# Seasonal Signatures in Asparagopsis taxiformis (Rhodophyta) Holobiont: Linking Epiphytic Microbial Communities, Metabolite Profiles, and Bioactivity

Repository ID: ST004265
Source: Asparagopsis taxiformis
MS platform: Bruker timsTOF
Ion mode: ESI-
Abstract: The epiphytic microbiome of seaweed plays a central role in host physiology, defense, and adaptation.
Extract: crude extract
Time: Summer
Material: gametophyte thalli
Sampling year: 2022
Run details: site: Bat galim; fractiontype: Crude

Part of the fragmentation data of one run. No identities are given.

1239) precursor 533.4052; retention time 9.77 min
473.385 100
474.388 28
126.906 8
475.385 7
219.089 4
457.350 4

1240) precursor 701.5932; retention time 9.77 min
641.570 100
126.905 92
642.575 61
312.292 24
643.574 23
496.283 9
644.574 7
172.910 6

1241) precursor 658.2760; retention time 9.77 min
126.905 100
284.256 12
285.261 11
611.325 11

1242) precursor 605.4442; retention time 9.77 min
605.446 100
257.210 25
255.233 20
126.903 19
364.224 14
363.218 9

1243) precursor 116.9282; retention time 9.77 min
100.926 100
116.929 59

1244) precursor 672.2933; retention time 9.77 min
126.905 100
284.258 19
611.327 7
196.842 7
282.278 3
428.237 3
325.008 3

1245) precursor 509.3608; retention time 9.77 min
509.261 100
508.461 51

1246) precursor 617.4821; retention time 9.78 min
363.186 100
601.451 71
531.374 53
126.904 49
617.483 29
532.375 27
602.451 27
271.216 17
364.189 15

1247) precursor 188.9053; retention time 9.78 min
126.906 100

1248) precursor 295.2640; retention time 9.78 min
295.264 100

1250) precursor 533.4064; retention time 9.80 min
473.384 100
474.385 32
475.388 10
126.904 6
219.089 4

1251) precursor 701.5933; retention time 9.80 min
641.571 100
126.905 57
642.578 43
312.291 11
643.572 8
313.294 7

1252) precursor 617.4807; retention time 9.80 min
531.374 100
601.450 66
363.182 53
532.376 33
602.452 31
617.474 25
364.181 19
126.907 18
365.183 13

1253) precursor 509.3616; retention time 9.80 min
363.187 100
126.905 50
118.918 49

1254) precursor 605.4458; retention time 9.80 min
605.442 100
363.218 30

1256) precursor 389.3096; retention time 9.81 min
329.285 100
330.281 64

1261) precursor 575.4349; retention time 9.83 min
241.217 100
575.433 75
333.212 24
242.219 23
334.219 6
335.216 5
227.199 3

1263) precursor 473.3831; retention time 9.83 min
473.386 100
457.355 18

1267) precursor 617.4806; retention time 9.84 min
601.450 100
531.370 86
363.188 81
617.481 61
602.452 60
532.381 51
603.451 45
126.904 26
364.181 24
365.177 24

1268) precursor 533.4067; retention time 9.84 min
473.384 100
474.387 33
126.905 9
475.389 8
473.416 3

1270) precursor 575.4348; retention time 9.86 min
241.217 100
575.435 68
333.210 16
242.221 11
334.214 3

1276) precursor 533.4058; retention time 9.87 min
473.385 100
474.388 36
475.381 15
126.906 7

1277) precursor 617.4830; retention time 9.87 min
363.184 100
601.453 78
531.371 70
532.377 54
126.905 50
602.448 39
364.189 32
617.484 26

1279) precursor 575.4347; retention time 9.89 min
575.436 100
241.217 99
333.212 24
242.221 23
334.217 5
172.911 4

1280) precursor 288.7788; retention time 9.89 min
126.906 100

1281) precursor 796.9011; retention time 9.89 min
126.905 100

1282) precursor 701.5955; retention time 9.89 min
641.573 100
126.905 45
642.579 43
643.574 17
312.293 15
313.298 9
476.269 7
188.904 5

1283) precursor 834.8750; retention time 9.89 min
126.905 100

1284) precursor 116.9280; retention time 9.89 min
100.926 100
116.928 82

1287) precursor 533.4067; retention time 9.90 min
473.385 100
474.386 36
126.906 10
475.395 5
475.380 4

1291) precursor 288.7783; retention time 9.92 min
126.905 100

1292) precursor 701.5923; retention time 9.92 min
641.575 100
126.905 77
642.575 49
643.576 29
312.291 13
188.904 9
313.297 8
642.682 5
313.284 5
616.289 4

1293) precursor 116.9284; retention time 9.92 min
116.927 100

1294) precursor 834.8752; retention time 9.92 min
126.905 100

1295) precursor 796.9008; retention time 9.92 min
126.905 100

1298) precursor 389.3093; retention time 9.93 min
329.280 100

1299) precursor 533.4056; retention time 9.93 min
473.385 100
474.389 33
475.384 12
126.907 4

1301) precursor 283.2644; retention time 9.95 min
283.264 100
239.077 1

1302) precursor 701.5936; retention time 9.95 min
641.574 100
126.905 72
642.579 39
312.289 17
643.576 11
188.903 7

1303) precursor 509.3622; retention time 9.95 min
126.904 100
363.184 58
